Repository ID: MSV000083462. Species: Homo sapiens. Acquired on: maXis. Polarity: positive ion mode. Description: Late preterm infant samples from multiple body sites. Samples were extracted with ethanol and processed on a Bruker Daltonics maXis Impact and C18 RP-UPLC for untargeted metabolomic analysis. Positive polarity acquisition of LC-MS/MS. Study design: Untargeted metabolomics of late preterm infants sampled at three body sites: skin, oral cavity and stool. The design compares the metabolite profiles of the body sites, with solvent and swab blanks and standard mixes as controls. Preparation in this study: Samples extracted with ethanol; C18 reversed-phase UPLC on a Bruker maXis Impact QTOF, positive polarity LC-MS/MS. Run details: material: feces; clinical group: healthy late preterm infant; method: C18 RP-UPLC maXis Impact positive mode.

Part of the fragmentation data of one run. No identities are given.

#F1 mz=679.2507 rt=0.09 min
366.1388; 21 / 365.1365; 100 / 338.1093; 8 / 337.1046; 48

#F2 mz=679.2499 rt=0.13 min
366.1394; 22 / 365.1357; 100 / 338.1094; 11 / 337.1046; 48

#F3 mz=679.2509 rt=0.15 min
366.1397; 20 / 365.1359; 100 / 338.1086; 12 / 337.1055; 49

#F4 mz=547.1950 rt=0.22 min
338.1092; 25 / 337.1058; 100 / 234.9609; 10 / 233.0795; 16

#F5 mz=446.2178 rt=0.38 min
149.0596; 12 / 133.1052; 7 / 132.1017; 100 / 86.0964; 50

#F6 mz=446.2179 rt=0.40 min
149.0596; 12 / 133.1048; 8 / 132.1018; 100 / 86.0964; 54

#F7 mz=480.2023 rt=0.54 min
167.0902; 11 / 166.0863; 92 / 149.0587; 10 / 121.0831; 14 /
120.0808; 100

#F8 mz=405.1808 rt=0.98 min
313.0637; 7 / 263.0815; 39 / 246.0739; 12 / 245.0698; 63 /
235.0878; 36 / 218.0784; 6 / 217.0755; 100 / 200.0707; 5 /
199.0644; 45 / 188.0676; 4 / 181.0573; 9 / 159.0368; 5 /
149.0597; 5 / 143.1068; 5

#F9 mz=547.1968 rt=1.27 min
338.1093; 19 / 337.1064; 100 / 233.0776; 16

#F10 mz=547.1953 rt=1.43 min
338.1100; 25 / 337.1068; 100 / 233.0793; 15

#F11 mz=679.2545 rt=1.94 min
366.1407; 21 / 365.1384; 100 / 338.1111; 10 / 337.1069; 50

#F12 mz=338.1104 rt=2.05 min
338.1098; 100 / 267.0616; 21 / 197.0091; 22 / 191.0259; 26 /
169.0197; 34 / 167.0234; 27 / 151.0081; 52 / 149.0135; 41 /
131.0025; 63 / 105.0324; 22

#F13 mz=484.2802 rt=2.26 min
409.0560; 7 / 407.0581; 10 / 285.0685; 9 / 215.0258; 14 /
214.1295; 19 / 213.1257; 100 / 199.1091; 10 / 197.0122; 9 /
171.1157; 29 / 156.1383; 6 / 149.0615; 7 / 143.1206; 18 /
116.0713; 18 / 70.0611; 6

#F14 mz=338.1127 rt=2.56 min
338.1125; 100 / 263.0077; 19 / 215.0259; 23 / 169.0208; 41 /
167.0258; 32 / 160.9960; 17 / 151.0124; 39 / 149.0625; 33 /
149.0148; 53 / 131.0025; 26 / 105.0339; 31

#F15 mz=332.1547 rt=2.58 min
150.0642; 11 / 149.0616; 100 / 105.0344; 22

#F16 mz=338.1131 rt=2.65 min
338.1111; 100 / 263.0111; 14 / 243.0583; 14 / 215.0236; 16 /
197.0159; 14 / 169.0202; 30 / 167.0271; 21 / 163.0739; 14 /
151.0087; 15 / 149.0150; 40 / 105.0342; 27 / 70.0665; 15

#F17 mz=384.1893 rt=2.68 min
384.1905; 92 / 304.2322; 29 / 287.2240; 23 / 286.2205; 93 /
269.1948; 57 / 268.2106; 46 / 251.1832; 75 / 225.1670; 29 /
213.1673; 40 / 199.1510; 100 / 197.1352; 31 / 157.1036; 38 /
145.1029; 22 / 143.0872; 25

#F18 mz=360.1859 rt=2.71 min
304.1490; 9 / 303.1457; 64 / 184.1374; 7 / 164.0804; 11 /
163.0777; 100 / 149.0592; 5 / 105.0347; 67

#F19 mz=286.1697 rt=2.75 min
240.1631; 8 / 173.0658; 6 / 172.0634; 100 / 154.0526; 8 /
144.0679; 53 / 142.0884; 6 / 128.0725; 15 / 126.0567; 14

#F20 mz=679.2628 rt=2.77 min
366.1462; 21 / 365.1422; 100 / 338.1121; 8 / 337.1107; 56 /
314.1741; 8

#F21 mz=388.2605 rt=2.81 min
371.2354; 9 / 221.1441; 4 / 177.1152; 35 / 133.0880; 100 /
89.0610; 70

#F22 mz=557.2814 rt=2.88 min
557.2795; 12 / 337.1128; 8 / 327.1512; 7 / 297.1743; 6 /
271.1543; 10 / 270.1492; 44 / 214.1315; 14 / 213.1272; 100 /
159.0953; 41 / 155.0845; 66 / 130.0679; 9 / 127.0885; 40 /
116.0738; 11 / 70.0675; 8

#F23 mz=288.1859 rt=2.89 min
242.1800; 7 / 174.0786; 35 / 172.0656; 5 / 146.0837; 18 /
129.0771; 5 / 128.0728; 100 / 110.0611; 5 / 98.0988; 5 /
82.0670; 18

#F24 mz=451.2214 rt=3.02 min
451.2236; 100 / 394.2264; 4 / 393.2146; 26 / 323.1981; 4 /
285.0684; 4 / 267.1630; 4 / 265.1443; 7 / 239.0930; 6 /
233.0830; 11 / 209.1181; 4 / 207.1019; 4 / 194.1175; 4 /
136.0789; 3 / 86.0982; 4

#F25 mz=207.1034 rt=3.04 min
188.0768; 14 / 170.0638; 18 / 160.0806; 11 / 146.0638; 19 /
144.0823; 14 / 143.0753; 26 / 142.0664; 22 / 132.0826; 20 /
131.0741; 15 / 130.0669; 100 / 118.0671; 51 / 117.0584; 14 /
115.0556; 12 / 105.0471; 10

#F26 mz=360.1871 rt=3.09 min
285.0737; 8 / 235.0914; 13 / 217.0788; 10 / 201.1266; 16 /
199.0708; 8 / 183.1140; 7 / 164.0797; 8 / 163.0789; 100 /
163.0546; 6 / 132.1058; 9 / 120.0814; 5 / 106.0357; 6 /
105.0355; 66 / 86.0979; 9

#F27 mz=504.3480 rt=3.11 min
504.3493; 28 / 459.2910; 38 / 422.2736; 43 / 325.2190; 39 /
307.2070; 25 / 305.1938; 22 / 277.1968; 93 / 248.1550; 25 /
230.1436; 100 / 212.1322; 57 / 177.1157; 30 / 164.1120; 37 /
133.0893; 82 / 89.0618; 26

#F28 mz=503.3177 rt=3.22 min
291.1265; 5 / 271.2133; 7 / 261.1123; 6 / 177.1157; 24 /
134.0922; 7 / 133.0892; 100 / 131.0712; 6 / 105.0366; 5 /
89.0612; 89 / 87.0466; 6

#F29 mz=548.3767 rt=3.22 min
548.3762; 10 / 503.3194; 10 / 338.1170; 14 / 337.1132; 100 /
307.1563; 6 / 268.0883; 6 / 233.0844; 10 / 177.1178; 11 /
133.0885; 20 / 124.0417; 4 / 89.0609; 10

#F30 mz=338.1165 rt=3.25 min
338.1172; 100 / 336.1733; 14 / 285.0730; 14 / 181.0556; 14 /
179.0073; 14 / 169.0430; 14 / 169.0199; 17 / 167.0731; 14 /
152.0750; 14 / 151.0117; 15 / 149.0149; 21 / 143.1231; 15 /
136.0640; 28 / 131.0019; 18

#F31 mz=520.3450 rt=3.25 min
503.3145; 13 / 337.1125; 30 / 307.1598; 26 / 285.0766; 14 /
283.1568; 14 / 265.1513; 15 / 261.1132; 19 / 249.1188; 29 /
247.1006; 13 / 219.1064; 12 / 177.1157; 22 / 149.0671; 13 /
133.0890; 100 / 89.0618; 82

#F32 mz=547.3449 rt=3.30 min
545.2123; 10 / 338.1164; 17 / 337.1130; 91 / 307.1609; 5 /
233.0839; 18 / 221.1426; 5 / 177.1166; 21 / 175.0997; 4 /
133.0892; 100 / 131.0728; 5 / 89.0619; 72 / 87.0461; 9

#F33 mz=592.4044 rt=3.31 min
592.4050; 64 / 548.3485; 12 / 547.3452; 36 / 365.1462; 30 /
338.1148; 13 / 337.1118; 100 / 307.1567; 23 / 281.1446; 14 /
279.1258; 19 / 221.1426; 20 / 181.0578; 21 / 177.1157; 53 /
133.0893; 99 / 89.0622; 42

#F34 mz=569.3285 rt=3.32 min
569.3281; 100 / 267.1642; 1 / 249.1192; 1 / 245.1010; 2 /
217.1080; 1 / 214.1327; 1 / 213.1287; 15 / 204.0916; 1 /
159.0964; 1 / 155.0863; 1 / 130.0673; 1 / 126.0592; 1 /
116.0738; 1 / 70.0678; 1

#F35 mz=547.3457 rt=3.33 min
338.1153; 30 / 337.1130; 100 / 319.1173; 9 / 307.1584; 12 /
301.1015; 6 / 267.1620; 29 / 265.1497; 5 / 249.1177; 4 /
233.0838; 14 / 181.0543; 5 / 177.1158; 5 / 133.0889; 26 /
89.0610; 21

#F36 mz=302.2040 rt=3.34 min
256.1972; 14 / 188.0973; 32 / 160.1000; 20 / 158.1234; 4 /
143.0927; 5 / 142.0896; 100 / 132.0334; 14 / 112.1145; 7 /
105.0342; 5 / 100.0427; 6 / 99.0470; 4 / 96.0831; 23 /
86.0258; 6 / 69.0727; 6

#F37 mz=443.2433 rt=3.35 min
441.2462; 7 / 300.1814; 11 / 233.0815; 8 / 217.0897; 8 /
216.0936; 16 / 215.0901; 90 / 187.0946; 100 / 160.1001; 9 /
159.0993; 52 / 144.0510; 22 / 116.0725; 36 / 116.0564; 47 /
113.0739; 11 / 86.0988; 17

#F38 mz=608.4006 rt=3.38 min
608.3977; 14 / 592.3750; 5 / 591.3714; 20 / 365.1445; 13 /
268.1664; 9 / 267.1635; 87 / 221.1429; 6 / 178.1207; 5 /
177.1170; 45 / 175.1006; 4 / 134.0929; 7 / 133.0893; 100 /
89.0616; 51 / 87.0450; 5

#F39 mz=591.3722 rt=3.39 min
365.1452; 7 / 329.1275; 6 / 301.1354; 9 / 275.0971; 31 /
267.1642; 14 / 245.1016; 12 / 213.1284; 9 / 203.0900; 6 /
177.1170; 32 / 175.1005; 8 / 134.0928; 11 / 133.0891; 100 /
89.0617; 61 / 87.0456; 10

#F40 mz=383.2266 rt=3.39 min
270.1233; 5 / 269.1215; 41 / 264.1560; 5 / 241.1670; 13 /
240.1659; 100 / 239.1458; 8 / 222.1558; 7 / 213.1292; 11 /
196.1760; 7 / 172.0623; 8 / 154.0586; 5 / 128.0735; 12 /
126.0577; 55 / 116.0727; 16

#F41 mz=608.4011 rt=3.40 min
591.3727; 6 / 365.1481; 17 / 268.1672; 15 / 267.1640; 100 /
177.1177; 16 / 133.0892; 41 / 89.0612; 25

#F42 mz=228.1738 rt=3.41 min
173.1374; 20 / 151.1159; 69 / 133.1046; 50 / 131.0896; 22 /
125.1004; 19 / 123.1211; 20 / 123.0840; 65 / 119.0878; 20 /
109.1032; 100 / 107.0879; 49 / 105.0730; 24 / 97.0668; 32 /
95.0879; 38 / 93.0722; 29

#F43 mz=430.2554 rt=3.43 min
430.2556; 10 / 242.1446; 7 / 217.1342; 8 / 216.1289; 100 /
159.0705; 31 / 123.1197; 23 / 115.0421; 12 / 102.0937; 6 /
99.0466; 4

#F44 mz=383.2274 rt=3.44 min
381.1997; 4 / 269.1201; 44 / 241.1701; 12 / 240.1660; 100 /
222.1543; 10 / 196.1732; 4 / 194.1582; 5 / 172.0659; 8 /
128.0744; 9 / 126.0581; 37 / 116.0748; 6

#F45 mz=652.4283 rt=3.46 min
635.3990; 8 / 338.1168; 16 / 337.1136; 100 / 177.1165; 13 /
133.0892; 34 / 89.0618; 17

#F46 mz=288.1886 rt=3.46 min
242.1830; 12 / 215.0289; 4 / 209.1232; 9 / 198.1919; 7 /
174.0806; 26 / 146.0855; 18 / 129.0768; 5 / 128.0737; 100 /
125.0632; 11 / 98.0993; 7 / 82.0673; 20

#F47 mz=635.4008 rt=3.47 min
633.2651; 11 / 365.1419; 10 / 338.1142; 8 / 337.1137; 22 /
323.1541; 9 / 322.1446; 8 / 321.1394; 49 / 291.1279; 11 /
213.1310; 9 / 177.1192; 22 / 133.0894; 100 / 131.0737; 10 /
89.0615; 73 / 87.0472; 14

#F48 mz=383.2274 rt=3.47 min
381.2353; 15 / 381.1997; 9 / 347.2270; 12 / 329.2198; 12 /
311.2065; 9 / 269.1964; 14 / 269.1213; 58 / 251.1850; 8 /
241.1689; 19 / 240.1659; 100 / 222.1550; 12 / 172.0659; 10 /
128.0753; 9 / 126.0578; 44

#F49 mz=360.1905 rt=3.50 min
360.1884; 6 / 273.1276; 10 / 255.1198; 6 / 243.0902; 10 /
217.1343; 8 / 216.1299; 17 / 202.1128; 9 / 167.0753; 6 /
164.0824; 16 / 163.0794; 100 / 115.0414; 7 / 106.0438; 8 /
105.0364; 87 / 99.0457; 8

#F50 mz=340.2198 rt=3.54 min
338.1170; 18 / 267.1609; 5 / 263.0948; 7 / 181.0551; 10 /
164.0851; 6 / 163.0806; 70 / 162.0723; 6 / 149.0611; 6 /
133.0916; 11 / 123.0837; 5 / 105.0365; 100 / 89.0627; 21 /
86.0998; 10 / 73.0295; 7

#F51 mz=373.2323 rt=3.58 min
211.1758; 69 / 193.1649; 74 / 175.1528; 52 / 153.1323; 14 /
151.1518; 29 / 149.1360; 18 / 149.0635; 55 / 137.0986; 25 /
135.1206; 100 / 133.1053; 26 / 123.0844; 18 / 119.0884; 16 /
109.1040; 72 / 107.0900; 19

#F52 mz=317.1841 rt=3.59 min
187.1169; 8 / 161.1005; 4 / 150.0676; 8 / 149.0639; 66 /
147.0850; 10 / 145.0699; 6 / 133.0686; 27 / 108.0550; 7 /
107.0520; 100 / 105.0364; 27

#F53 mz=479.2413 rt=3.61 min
281.1618; 16 / 187.1170; 32 / 173.0653; 5 / 161.1015; 8 /
149.0643; 7 / 147.0851; 15 / 145.0680; 5 / 133.0684; 28 /
131.0521; 4 / 121.0679; 4 / 108.0553; 7 / 107.0521; 100

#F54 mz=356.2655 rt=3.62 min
243.1773; 5 / 211.1877; 30 / 183.1918; 50 / 163.0809; 8 /
155.1226; 19 / 105.0369; 6 / 100.1147; 9 / 98.0993; 100 /
86.0993; 14

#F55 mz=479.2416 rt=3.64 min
282.1646; 5 / 281.1621; 15 / 269.1088; 5 / 267.1693; 9 /
187.1177; 27 / 161.1006; 5 / 157.0704; 5 / 147.0840; 15 /
145.0704; 4 / 133.0688; 24 / 108.0557; 13 / 107.0526; 100

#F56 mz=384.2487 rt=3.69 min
371.0916; 17 / 285.0743; 61 / 282.0933; 100 / 267.0641; 38 /
241.0424; 7 / 230.0756; 9 / 215.0313; 36 / 197.0210; 36 /
179.0072; 15 / 160.9958; 7 / 150.0654; 7 / 149.0645; 69 /
137.0636; 7 / 105.0371; 90

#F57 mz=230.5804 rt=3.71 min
216.0337; 8 / 215.0306; 77 / 198.0226; 4 / 197.0195; 56 /
179.0083; 32 / 163.0341; 5 / 160.9970; 14 / 150.0691; 6 /
149.0651; 46 / 106.0409; 9 / 105.0373; 100 / 95.0522; 12 /
77.0417; 8

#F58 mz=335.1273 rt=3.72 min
285.0748; 49 / 267.0638; 35 / 230.0789; 100 / 225.0730; 10 /
215.0306; 57 / 207.0614; 15 / 197.0194; 38 / 181.0450; 15 /
179.0081; 22 / 163.0338; 20 / 160.9971; 11 / 149.0650; 18 /
145.0225; 9 / 105.0372; 86

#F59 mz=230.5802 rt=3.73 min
216.0337; 8 / 215.0304; 78 / 198.0225; 5 / 197.0193; 54 /
179.0080; 30 / 160.9970; 16 / 150.0682; 7 / 149.0649; 43 /
106.0411; 11 / 105.0376; 100 / 95.0525; 13 / 77.0414; 7

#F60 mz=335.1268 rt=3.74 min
285.0745; 52 / 267.0632; 35 / 230.0786; 100 / 225.0727; 9 /
215.0302; 61 / 207.0616; 15 / 197.0193; 39 / 181.0448; 15 /
179.0081; 22 / 163.0334; 22 / 160.9968; 11 / 149.0647; 23 /
145.0226; 9 / 105.0371; 93

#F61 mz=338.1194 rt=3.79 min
338.1186; 50 / 336.2194; 16 / 319.2009; 19 / 286.0786; 19 /
285.0717; 44 / 267.0646; 21 / 216.0321; 23 / 215.0296; 80 /
197.0197; 43 / 176.0758; 22 / 163.0322; 20 / 131.0036; 19 /
130.0689; 17 / 105.0374; 100

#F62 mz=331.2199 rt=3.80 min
331.2195; 45 / 329.2043; 5 / 255.1214; 10 / 150.0686; 12 /
149.0648; 100 / 105.0365; 27

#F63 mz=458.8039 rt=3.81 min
252.1739; 8 / 251.1705; 100 / 249.1558; 7 / 247.0668; 9 /
234.0892; 7 / 233.0863; 41 / 177.1188; 29 / 155.1068; 7 /
149.0655; 8 / 133.0901; 58 / 102.0710; 16 / 89.0622; 40 /
87.0464; 8 / 80.0569; 10

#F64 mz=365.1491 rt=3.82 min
365.1515; 100 / 363.1942; 18 / 349.2122; 39 / 293.1472; 25 /
285.0724; 21 / 252.1362; 13 / 251.1352; 83 / 215.0314; 31 /
197.0188; 19 / 171.0892; 15 / 149.0654; 18 / 123.0845; 15 /
105.0357; 22 / 84.0821; 14

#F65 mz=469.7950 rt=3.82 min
468.2805; 19 / 467.2758; 48 / 447.2485; 18 / 262.1245; 16 /
261.1174; 55 / 251.0897; 23 / 233.0826; 39 / 177.1191; 54 /
155.1050; 17 / 144.0813; 48 / 133.0910; 78 / 131.0887; 17 /
124.0837; 17 / 89.0631; 100

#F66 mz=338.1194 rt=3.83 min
338.1168; 60 / 336.1991; 41 / 285.0760; 47 / 279.1639; 20 /
267.0632; 30 / 215.0300; 100 / 197.0201; 41 / 179.0084; 46 /
160.9976; 22 / 149.0666; 20 / 149.0178; 22 / 130.0701; 36 /
110.0646; 21 / 105.0358; 51

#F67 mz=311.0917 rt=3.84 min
311.0913; 26 / 245.1118; 13 / 218.0305; 9 / 173.0638; 7 /
157.0851; 6 / 156.0821; 100 / 156.0167; 48 / 155.0730; 8 /
154.0661; 8 / 149.0648; 15 / 108.0478; 37 / 105.0366; 7 /
92.0522; 17

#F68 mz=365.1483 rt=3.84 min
365.1498; 100 / 349.2115; 25 / 309.1830; 13 / 285.0749; 15 /
267.0614; 13 / 251.1325; 67 / 233.1232; 14 / 215.0293; 50 /
197.0191; 43 / 179.0056; 19 / 167.0777; 12 / 160.9980; 16 /
149.0176; 14 / 105.0376; 22

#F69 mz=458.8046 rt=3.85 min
385.0691; 5 / 311.0946; 5 / 251.1684; 18 / 249.1546; 35 /
234.0911; 8 / 233.0861; 100 / 215.0305; 6 / 197.0191; 6 /
195.1192; 5 / 184.1400; 16 / 149.0642; 7 / 133.0916; 13 /
89.0629; 8

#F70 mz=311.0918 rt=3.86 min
311.0918; 17 / 245.1118; 11 / 230.0877; 5 / 218.0307; 8 /
173.0643; 7 / 157.0849; 7 / 156.0823; 100 / 156.0169; 39 /
155.0737; 8 / 154.0664; 11 / 141.0580; 4 / 108.0478; 38 /
92.0524; 22

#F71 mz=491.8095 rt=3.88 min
469.2599; 13 / 365.1639; 15 / 279.1654; 14 / 262.1373; 15 /
251.0887; 14 / 233.0867; 28 / 196.0909; 12 / 177.1181; 55 /
155.1073; 20 / 144.0819; 22 / 133.0899; 88 / 124.0852; 12 /
89.0628; 100 / 87.0478; 19

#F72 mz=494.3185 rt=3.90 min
491.2805; 9 / 476.1891; 10 / 475.1897; 24 / 285.0757; 20 /
241.1432; 20 / 233.0869; 11 / 181.0547; 12 / 177.1196; 29 /
133.0907; 97 / 124.0846; 31 / 102.0703; 32 / 89.0623; 100 /
87.0466; 15 / 80.0578; 25

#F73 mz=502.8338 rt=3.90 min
501.2769; 10 / 459.1483; 8 / 285.0775; 7 / 277.1148; 21 /
233.0864; 7 / 177.1188; 45 / 144.0824; 15 / 133.0903; 100 /
124.0856; 14 / 102.0713; 16 / 90.0674; 7 / 89.0623; 62 /
87.0470; 10 / 80.0560; 7

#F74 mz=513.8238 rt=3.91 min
277.1141; 15 / 251.0918; 11 / 233.0829; 13 / 221.1463; 18 /
207.0625; 12 / 177.1195; 54 / 175.1018; 10 / 174.0791; 9 /
166.0960; 14 / 144.0826; 26 / 133.0904; 100 / 124.0848; 9 /
102.0727; 14 / 89.0626; 73

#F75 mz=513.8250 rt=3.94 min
306.1532; 13 / 305.1483; 38 / 233.0890; 11 / 215.0293; 11 /
177.1179; 42 / 155.1056; 20 / 146.0989; 16 / 133.0907; 100 /
124.0854; 28 / 102.0714; 36 / 89.0624; 86 / 87.0487; 13 /
80.0574; 15 / 73.0314; 19

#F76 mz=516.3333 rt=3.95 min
513.2944; 9 / 306.1504; 10 / 305.1466; 53 / 177.1192; 21 /
155.1048; 10 / 146.1004; 12 / 133.0905; 100 / 124.0853; 19 /
117.0951; 10 / 102.0710; 26 / 89.0629; 71 / 87.0481; 10 /
80.0580; 23 / 73.0314; 17

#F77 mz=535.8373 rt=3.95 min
337.1183; 10 / 325.1383; 10 / 221.1464; 22 / 188.1070; 9 /
177.1190; 62 / 166.0960; 24 / 155.1038; 12 / 144.0829; 29 /
134.0931; 9 / 133.0906; 100 / 124.0836; 11 / 102.0713; 14 /
89.0625; 76 / 87.0474; 11

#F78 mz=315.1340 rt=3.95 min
150.0685; 8 / 149.0651; 100 / 133.0697; 7 / 107.0528; 25 /
105.0369; 32

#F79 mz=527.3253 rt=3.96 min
525.3135; 11 / 525.2698; 13 / 297.2292; 10 / 285.0745; 11 /
221.1475; 15 / 181.0566; 14 / 177.1187; 59 / 144.0811; 14 /
133.0908; 100 / 124.0850; 25 / 102.0720; 17 / 89.0628; 73 /
87.0465; 11 / 80.0574; 18

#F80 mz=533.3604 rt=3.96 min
325.1375; 30 / 321.1791; 21 / 321.1446; 16 / 277.1075; 21 /
233.0863; 14 / 221.1463; 24 / 188.1069; 15 / 177.1177; 62 /
166.0982; 14 / 144.0827; 37 / 133.0911; 100 / 124.0853; 20 /
89.0628; 76 / 87.0466; 22

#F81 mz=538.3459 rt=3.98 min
536.3116; 10 / 535.8136; 9 / 535.3052; 18 / 337.1194; 13 /
326.1421; 9 / 325.1362; 27 / 177.1188; 36 / 149.0647; 8 /
133.0911; 100 / 124.0846; 32 / 102.0709; 29 / 89.0624; 76 /
80.0579; 14 / 73.0319; 12

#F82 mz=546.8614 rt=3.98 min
545.3062; 4 / 338.1211; 19 / 337.1168; 100 / 233.0876; 13 /
177.1183; 7 / 133.0900; 16 / 89.0631; 15

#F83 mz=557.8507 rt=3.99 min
535.3079; 7 / 277.1057; 16 / 259.0930; 9 / 246.9878; 8 /
221.1467; 11 / 188.1108; 18 / 177.1174; 56 / 166.0967; 22 /
155.1061; 13 / 144.0822; 31 / 133.0911; 100 / 131.0750; 11 /
102.0711; 10 / 89.0630; 55

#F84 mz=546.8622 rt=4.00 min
338.1219; 17 / 337.1176; 100 / 233.0869; 10 / 133.0898; 5 /
89.0623; 5

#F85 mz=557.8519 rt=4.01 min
337.1175; 15 / 277.1501; 15 / 276.1460; 21 / 177.1182; 50 /
165.1100; 44 / 144.0823; 20 / 133.0906; 100 / 124.0856; 21 /
121.0880; 19 / 120.0855; 63 / 102.0724; 23 / 89.0627; 62 /
80.0571; 14 / 73.0320; 12

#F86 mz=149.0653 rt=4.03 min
149.0662; 19 / 106.0408; 11 / 105.0397; 100 / 95.0521; 27 /
77.0412; 26

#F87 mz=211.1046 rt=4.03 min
150.0698; 5 / 149.0652; 57 / 106.0407; 4 / 105.0376; 100 /
95.0517; 10 / 77.0412; 4

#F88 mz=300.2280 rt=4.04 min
300.2272; 9 / 247.0945; 8 / 215.0309; 7 / 191.1099; 6 /
150.0684; 16 / 149.0650; 100 / 144.1068; 5 / 139.1185; 7 /
121.1050; 6 / 111.1250; 5 / 106.0432; 5 / 105.0373; 31 /
93.0721; 6 / 85.0318; 61

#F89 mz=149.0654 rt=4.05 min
149.0651; 13 / 106.0397; 7 / 105.0393; 100 / 95.0525; 34 /
77.0422; 23

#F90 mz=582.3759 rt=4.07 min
488.1893; 17 / 487.1880; 44 / 469.1736; 23 / 337.1156; 16 /
267.1679; 25 / 246.9889; 61 / 228.9773; 24 / 177.1193; 36 /
133.0909; 100 / 124.0850; 33 / 102.0715; 30 / 89.0630; 57 /
87.0467; 19 / 73.0312; 15

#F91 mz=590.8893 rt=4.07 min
589.3365; 13 / 485.1501; 12 / 405.1858; 16 / 365.1512; 12 /
337.1193; 21 / 307.1811; 20 / 283.1796; 14 / 221.1447; 10 /
177.1183; 48 / 133.0907; 100 / 131.0542; 14 / 124.0853; 19 /
107.0538; 13 / 89.0627; 60
